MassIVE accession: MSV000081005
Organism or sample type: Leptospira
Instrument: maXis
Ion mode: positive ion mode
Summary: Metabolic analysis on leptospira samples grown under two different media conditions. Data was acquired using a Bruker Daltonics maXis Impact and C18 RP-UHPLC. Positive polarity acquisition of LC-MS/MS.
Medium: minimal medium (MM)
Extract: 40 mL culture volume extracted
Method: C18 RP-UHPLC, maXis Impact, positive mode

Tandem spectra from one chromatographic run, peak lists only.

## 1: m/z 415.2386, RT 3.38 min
89.056   100
133.081   87
202.100   57
145.045   19
177.106   17
123.113   13
87.041   8
90.059   7
134.085   7
216.113   6
115.035   5
99.038   5
107.066   4
203.104   4
101.020   3
221.131   3
81.066   3
102.088   2
146.048   2
95.080   2

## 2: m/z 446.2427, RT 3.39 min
103.035   100
133.081   55
89.056   42
177.106   19
87.041   19
147.060   16
131.066   14
175.091   13
393.195   7
429.217   6
163.091   6
191.086   5
104.038   5
134.084   5
207.116   4
235.110   4
178.110   3
121.082   3
103.072   3
90.060   2
219.115   2
221.129   2

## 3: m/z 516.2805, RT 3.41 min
133.081   100
89.056   68
155.065   63
499.255   59
261.124   44
99.040   42
111.040   40
177.106   34
87.041   26
129.050   22
305.148   22
217.099   17
173.075   17
500.258   16
125.055   15
199.089   15
131.065   12
243.114   11
137.054   10
287.138   8
134.085   8
83.046   8
175.090   8
151.091   7
516.281   6
156.068   6
107.066   6
262.126   6

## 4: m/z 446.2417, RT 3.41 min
103.035   100
133.080   47
89.056   39
177.106   19
87.041   17
131.065   15
175.090   12
393.194   10
147.060   10
104.039   8
429.214   5
134.085   5
103.072   5
121.080   4
191.087   4
235.107   4
163.092   3
444.203   3
90.059   3
119.066   3
207.114   3
147.098   3
221.129   3
209.133   2
283.165   2

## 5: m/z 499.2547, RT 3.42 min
133.081   100
89.056   86
155.065   69
111.040   58
99.040   52
87.041   44
125.055   29
177.106   26
129.050   22
261.123   16
137.054   15
173.075   15
175.090   15
305.148   15
199.089   15
83.047   13
131.066   13
499.255   13
243.114   12
151.092   11
287.138   9
134.084   9
195.115   8
156.069   8
69.031   7
239.140   7
113.055   6
269.104   6

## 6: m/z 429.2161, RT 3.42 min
133.081   100
89.056   88
177.106   30
415.239   15
221.132   7
103.036   7
134.087   5
371.216   5
111.039   4
175.090   4
178.109   3
283.163   3
87.039   3
327.192   3

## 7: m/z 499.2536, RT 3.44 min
133.081   100
89.056   87
155.065   60
87.040   52
111.039   52
99.040   42
125.054   26
177.106   25
129.049   17
131.065   16
173.074   16
499.255   14
175.090   14
137.054   13
287.137   13
195.115   12
151.091   12
83.046   11
69.031   10
243.114   10
305.147   9
199.089   9
134.085   8
261.124   7
156.068   6
113.055   6
95.045   6
90.059   5

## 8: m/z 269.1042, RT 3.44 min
207.046   100
163.022   93
225.080   84
126.039   66
251.070   65
139.046   61
247.093   60
181.032   60
233.060   49
269.105   46
203.068   31
145.012   31
189.035   30
166.051   28
147.044   28
118.997   27
153.044   21
100.986   20
161.059   20
148.052   19
113.031   18
135.044   18
152.053   17
138.038   16
137.007   15
190.059   14
125.032   13
212.072   12

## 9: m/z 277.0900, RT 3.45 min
205.008   100
178.992   97
249.032   45
134.968   40
132.953   35
116.958   33
176.978   33
147.033   26
222.010   20
223.014   18
160.983   17
202.993   17
150.963   17
248.025   13
193.008   13
204.004   12
167.030   12
192.000   11
207.006   10
162.985   9
188.979   9
179.995   8
69.029   8
263.014   8
206.010   7
83.045   7
138.030   7
247.015   7

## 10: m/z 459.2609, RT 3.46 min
133.081   100
89.056   100
177.106   28
134.085   8
87.041   8
90.060   6
131.066   3
221.129   3
107.066   3
178.110   2
175.089   2

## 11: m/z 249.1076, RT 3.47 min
207.046   100
163.021   99
233.060   73
161.059   68
181.031   54
249.108   53
227.096   52
189.036   47
145.011   45
205.084   41
183.071   38
139.047   36
118.996   29
225.057   27
100.987   24
126.039   18
148.052   16
137.007   15
174.066   13
208.049   9
161.008   8
113.032   8
205.031   8
152.056   6
234.063   5
196.078   5
193.057   5
142.995   4

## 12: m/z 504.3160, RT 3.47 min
133.081   100
89.056   57
177.106   56
504.314   44
459.259   43
221.130   13
460.261   12
134.083   9
143.065   8
178.110   7
193.059   7
99.040   7
371.215   6
195.055   6
239.140   5
327.186   5
415.239   5
87.042   4
90.059   4
483.220   4

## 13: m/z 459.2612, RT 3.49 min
89.056   100
133.081   94
177.105   22
87.040   8
134.085   7
90.059   5
178.109   3
131.065   2

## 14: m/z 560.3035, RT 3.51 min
133.081   100
543.278   65
89.056   56
155.065   53
177.106   34
261.123   30
111.040   29
99.040   27
305.147   26
87.040   20
544.282   18
199.089   14
129.050   13
125.055   13
173.074   13
131.065   11
243.113   11
175.090   11
217.099   10
287.138   10
560.304   9
137.054   9
151.091   8
134.084   7
349.172   7
221.130   7
499.254   6
83.046   6

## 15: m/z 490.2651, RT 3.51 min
103.035   100
133.081   62
89.056   39
177.105   21
87.041   18
147.060   17
131.065   16
175.089   13
473.240   11
437.216   10
191.084   7
163.090   6
103.071   6
134.083   6
235.110   5
104.037   4
207.115   4
219.116   3
178.109   3
221.130   3
251.142   3
90.058   3
176.093   2
474.235   2
121.081   2

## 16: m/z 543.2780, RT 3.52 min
133.081   100
89.056   73
155.064   59
111.040   38
99.040   34
87.040   33
177.105   28
125.055   20
173.074   15
543.278   14
129.049   14
199.089   13
175.090   13
261.123   12
131.065   12
137.055   11
305.148   11
243.114   11
287.138   10
151.090   9
134.084   9
156.068   8
291.117   7
195.116   7
83.045   7
113.055   6
239.140   6
217.098   6

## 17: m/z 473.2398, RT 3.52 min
133.081   100
89.056   81
177.105   36
459.261   12
87.040   8
103.033   6
131.066   5
221.128   4
134.083   3
175.090   3
260.102   3
283.166   3
415.239   3
90.059   2
291.121   2

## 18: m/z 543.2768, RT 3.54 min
133.081   100
89.056   76
155.064   52
87.040   37
111.039   37
99.040   34
177.105   28
125.055   20
543.277   16
173.074   15
129.049   14
131.065   12
287.137   11
175.089   11
137.054   10
199.089   10
83.046   9
195.115   9
243.113   9
541.238   8
134.084   8
305.147   8
151.090   8
239.140   7
261.123   6
69.031   6
331.162   5
156.068   5

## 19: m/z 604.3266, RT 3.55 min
133.080   100
89.056   59
177.105   41
587.301   34
173.073   29
155.064   26
129.050   19
99.040   19
604.327   14
217.098   14
87.040   12
588.306   10
111.040   9
134.084   8
175.089   8
261.122   7
131.065   7
221.130   6
125.054   6
305.149   5
287.140   4
178.110   4
557.204   4
137.054   4
174.077   4
195.115   4
239.138   4
543.276   3

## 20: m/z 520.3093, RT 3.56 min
133.080   100
89.056   72
177.105   37
503.284   15
134.084   8
221.129   6
87.040   6
131.065   4
504.287   4
90.059   4
178.108   3
175.090   3
265.154   3
459.260   2
520.310   2

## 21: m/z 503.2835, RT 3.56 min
133.080   100
89.056   85
177.105   29
134.084   8
87.040   7
90.059   5
131.065   3
178.108   3
221.129   3
175.089   3
107.066   2

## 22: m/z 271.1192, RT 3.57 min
251.070   100
207.045   99
271.120   99
163.021   82
161.059   67
233.060   67
249.107   66
181.030   47
189.036   42
145.011   35
227.095   32
183.071   29
139.046   27
196.078   24
205.083   22
118.997   22
225.057   19
174.066   16
148.050   13
100.986   13
152.054   12
126.039   9
252.074   8
137.006   7
218.089   7
205.028   6
259.074   5
240.102   5

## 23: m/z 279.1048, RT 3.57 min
147.032   100
205.007   100
178.992   76
249.032   60
138.027   44
160.040   26
222.009   20
134.969   17
116.958   17
223.017   17
160.983   17
231.021   15
176.978   15
139.029   13
192.000   12
132.953   12
125.019   11
248.026   10
202.994   10
263.049   10
148.034   9
182.051   9
150.962   9
206.010   7
207.008   7
204.063   6
149.029   6
177.991   6

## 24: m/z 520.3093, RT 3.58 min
133.080   100
89.056   79
177.105   35
503.283   14
134.084   8
221.129   6
87.040   6
131.065   4
504.287   4
90.059   4
178.108   4
175.089   3
265.153   3
459.260   2
107.066   2

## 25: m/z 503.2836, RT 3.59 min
89.056   100
133.080   92
177.105   24
134.083   8
87.040   7
90.059   5
221.130   4
178.109   4
175.090   3
131.065   3
107.066   3

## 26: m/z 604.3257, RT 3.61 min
133.080   100
89.056   59
587.300   53
155.064   45
177.105   33
111.039   24
87.040   22
99.040   22
588.304   18
305.147   15
173.074   14
125.054   13
199.088   12
261.122   11
131.065   11
129.049   10
287.137   10
175.090   10
243.112   9
604.326   8
195.115   8
134.084   8
349.171   7
137.054   7
151.090   7
239.139   6
313.128   6
217.098   6

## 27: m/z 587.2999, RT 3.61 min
133.080   100
89.056   64
155.064   47
177.105   30
111.039   27
87.040   27
99.040   25
125.055   16
173.074   15
587.300   14
131.065   11
129.049   11
175.089   10
199.088   10
287.137   9
137.054   9
243.113   9
305.146   9
134.084   9
195.115   8
261.122   8
239.139   7
83.045   6
151.090   6
313.128   5
331.160   5
217.098   5
349.171   5

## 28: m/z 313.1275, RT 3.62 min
313.128   100
291.116   57
161.058   55
207.045   48
251.069   44
233.060   32
139.046   29
277.084   29
163.021   27
269.103   24
160.051   21
181.031   21
189.035   19
148.051   17
238.086   16
145.010   14
247.091   13
166.050   13
225.079   12
126.039   12
183.071   11
174.066   11
225.056   10
203.067   10
152.053   9
260.098   9
188.063   8
216.075   8

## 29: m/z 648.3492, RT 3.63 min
133.080   100
89.056   47
177.105   47
631.324   37
173.074   27
155.064   24
648.351   23
99.040   17
129.049   16
217.098   15
632.327   13
87.040   10
221.129   9
134.084   8
261.122   8
111.039   8
131.065   6
175.089   6
125.055   5
178.108   5
587.298   5
305.146   4
287.136   4
199.087   4
331.161   3
243.112   3
265.154   3
174.078   3

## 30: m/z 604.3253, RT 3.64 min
133.080   100
89.056   67
587.300   50
155.064   43
177.105   33
87.040   26
111.039   26
99.040   22
588.303   16
173.074   14
125.054   14
131.065   12
129.049   11
199.088   10
305.146   10
287.137   10
175.089   9
195.114   9
243.112   9
261.122   8
134.084   8
239.139   7
349.171   7
137.054   7
604.325   6
151.090   6
217.098   5
313.128   5

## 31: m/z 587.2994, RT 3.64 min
585.261   100
133.080   72
89.056   50
155.064   31
293.131   27
87.040   23
111.039   22
177.105   22
99.039   20
125.054   12
129.049   10
173.073   9
587.292   9
131.065   9
199.088   6
175.089   6
195.115   6
287.137   6
137.054   6
243.112   6
134.083   5
313.128   4
261.122   4
305.146   4
331.162   4
83.045   4
239.139   4
151.090   4

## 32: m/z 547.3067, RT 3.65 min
133.080   100
89.056   76
177.105   33
134.084   8
87.040   7
90.059   5
131.065   4
221.129   4
178.109   4
175.089   3
547.307   2
107.065   2

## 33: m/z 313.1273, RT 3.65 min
313.128   100
207.045   57
291.114   52
161.059   50
251.068   43
139.046   36
277.084   34
163.021   34
233.058   29
269.105   25
189.035   24
160.050   24
181.030   18
152.052   14
148.051   13
145.012   13
182.061   12
252.073   11
260.098   11
100.986   10
126.038   10
247.087   10
216.075   10
238.083   10
135.044   9
188.065   9
118.998   8
174.066   8

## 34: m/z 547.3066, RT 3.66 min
133.080   100
89.056   84
177.105   28
134.083   8
87.040   7
90.059   4
131.065   4
178.108   3
175.088   3
221.128   3
547.306   2

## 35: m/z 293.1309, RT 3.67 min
293.131   100
251.070   75
207.045   67
277.083   50
163.021   47
271.119   47
233.059   45
181.030   36
161.058   31
189.035   31
145.011   27
249.106   26
183.070   19
196.077   17
174.065   16
139.047   15
225.053   15
227.094   13
218.092   12
118.996   11
205.082   11
148.052   11
240.102   10
100.986   8
252.072   7
278.087   7
137.007   7
89.057   6

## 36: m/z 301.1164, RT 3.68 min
147.032   100
178.993   46
205.007   46
138.028   37
249.033   34
182.050   26
293.058   25
160.039   20
231.021   20
134.969   18
223.014   16
160.980   14
248.028   14
222.009   13
116.959   13
251.028   11
125.019   10
176.975   10
219.021   9
164.979   9
180.993   8
146.034   8
250.032   8
176.996   8
158.969   8
132.953   8
166.972   8
294.061   8

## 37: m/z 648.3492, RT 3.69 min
133.080   100
631.324   59
89.056   54
155.064   41
177.105   38
111.039   20
632.327   20
87.040   19
99.040   19
648.349   16
305.146   14
173.074   13
199.088   12
261.122   11
125.054   11
131.065   10
287.136   10
175.089   10
129.049   9
243.112   9
349.170   9
134.084   8
239.139   7
221.129   7
195.115   6
137.054   6
217.098   6
331.161   6

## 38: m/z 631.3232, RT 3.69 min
133.080   100
89.056   56
155.064   45
177.105   35
111.039   22
87.040   21
99.040   21
631.324   15
173.074   14
125.054   13
131.065   11
199.088   11
175.089   10
287.136   10
129.049   9
305.147   9
243.113   8
261.122   7
134.084   7
137.054   7
239.139   6
195.114   6
217.098   6
331.161   6
349.169   5
151.090   5
221.129   5
113.055   4

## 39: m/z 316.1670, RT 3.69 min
89.055   100
99.040   89
87.040   79
111.039   67
83.046   41
155.064   39
133.079   36
69.030   31
129.049   26
122.060   22
73.026   18
100.047   18
125.054   16
137.054   11
173.073   10
95.045   10
131.064   10
144.073   9
78.036   9
109.060   9
81.066   8
175.089   7
199.088   6
112.043   6
85.024   6
261.118   6
177.105   5
207.043   5

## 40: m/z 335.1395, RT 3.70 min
335.139   100
313.128   39
251.069   35
161.058   32
207.046   31
277.084   25
233.059   23
163.021   18
291.115   17
183.070   15
139.047   14
189.035   14
260.098   13
238.086   12
160.051   12
181.030   12
182.063   11
321.108   10
145.011   10
99.040   9
89.056   8
216.073   7
225.054   7
174.066   7
269.103   7
148.051   6
247.091   6
152.053   6

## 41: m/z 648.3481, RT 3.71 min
133.080   100
89.056   59
631.323   49
155.064   40
177.104   36
87.040   22
111.039   21
99.039   19
632.326   17
173.073   13
199.088   11
131.064   11
125.054   11
648.348   10
287.136   10
305.146   9
175.089   9
129.049   9
134.083   8
261.122   8
243.112   8
239.139   7
195.114   7
349.170   7
137.054   6
217.098   6
221.129   6
331.160   6

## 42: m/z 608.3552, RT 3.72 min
133.080   100
89.055   49
177.104   45
591.330   26
608.355   10
221.129   10
592.333   8
134.083   8
87.040   5
175.089   5
131.064   5
265.153   5
178.108   4
309.177   3
90.059   3
353.201   2
547.306   2

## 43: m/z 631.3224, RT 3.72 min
629.283   100
133.080   96
89.056   65
155.064   40
177.104   32
111.039   23
87.040   23
99.039   21
315.143   21
125.054   13
173.073   12
131.064   10
129.049   10
199.088   9
175.088   8
287.136   8
134.083   7
137.053   7
195.114   6
239.137   6
305.145   6
83.045   6
261.121   6
335.139   5
243.111   5
217.097   5
331.161   5
151.090   4

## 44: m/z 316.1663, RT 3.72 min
251.068   100
207.045   83
277.083   68
293.131   61
233.060   61
163.020   51
161.057   39
189.034   35
181.030   30
174.065   28
89.056   26
271.118   25
183.070   25
145.011   20
196.077   20
218.090   18
225.054   18
205.081   17
240.101   16
111.039   16
227.094   13
139.046   13
249.107   13
99.039   12
278.087   12
87.040   10
118.996   10
303.095   10

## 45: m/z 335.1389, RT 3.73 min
335.139   100
251.069   43
207.045   42
313.126   37
161.058   31
233.059   28
163.020   25
139.047   24
277.084   24
291.115   22
238.086   19
160.050   17
183.071   16
182.062   15
145.012   14
189.036   13
174.064   13
181.031   11
152.054   10
269.103   10
260.098   10
247.089   9
203.066   8
148.047   8
99.039   8
89.055   7
151.001   7
225.079   7

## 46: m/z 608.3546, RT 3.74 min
133.080   100
89.055   61
177.104   41
591.329   20
221.128   8
134.083   8
608.354   8
87.040   6
592.332   6
131.064   5
175.089   5
178.107   4
265.153   4
90.059   3
309.176   3

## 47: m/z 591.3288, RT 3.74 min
133.080   100
89.055   74
177.104   34
87.040   8
134.083   8
131.064   5
221.128   5
175.088   4
90.059   4
178.107   3
591.328   2

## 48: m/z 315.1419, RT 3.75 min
315.143   100
251.067   68
207.045   57
277.083   46
233.058   42
161.058   35
163.020   35
293.130   32
189.035   27
196.078   26
174.066   21
181.029   21
271.118   19
218.089   17
225.055   16
240.101   15
183.070   15
145.009   12
89.055   10
139.045   8
278.085   8
227.100   7
249.107   7
177.103   7
252.073   7
303.102   7
208.047   6
291.108   6

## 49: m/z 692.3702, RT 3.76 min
133.080   100
675.345   56
89.055   52
177.104   41
155.063   38
692.370   21
676.348   21
87.040   18
111.039   17
99.039   16
173.073   12
305.145   11
131.064   11
199.087   11
125.054   9
287.135   9
261.121   9
175.088   9
243.111   8
134.083   8
221.128   8
129.049   8
349.168   7
239.137   6
331.159   6
137.053   6
217.097   6
195.114   5

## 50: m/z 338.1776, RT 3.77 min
89.055   100
87.040   78
99.039   77
111.039   64
133.079   46
155.063   38
83.045   36
122.059   25
69.030   24
129.048   21
100.046   20
125.054   17
137.053   14
78.035   13
73.025   13
144.072   13
173.073   10
109.059   9
95.044   9
177.104   9
131.064   9
199.087   7
113.054   7
85.024   7
107.066   6
175.090   5
112.041   5
81.028   5

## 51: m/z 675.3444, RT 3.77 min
133.080   100
89.055   58
155.063   41
177.104   36
87.040   22
99.039   20
111.039   20
675.344   14
173.073   12
125.054   11
199.087   10
131.064   10
287.136   9
129.048   9
175.089   9
134.083   8
305.145   8
261.121   7
137.053   7
243.111   6
331.160   6
221.129   6
239.137   6
195.113   5
217.096   5
83.045   4
283.161   4
349.169   4
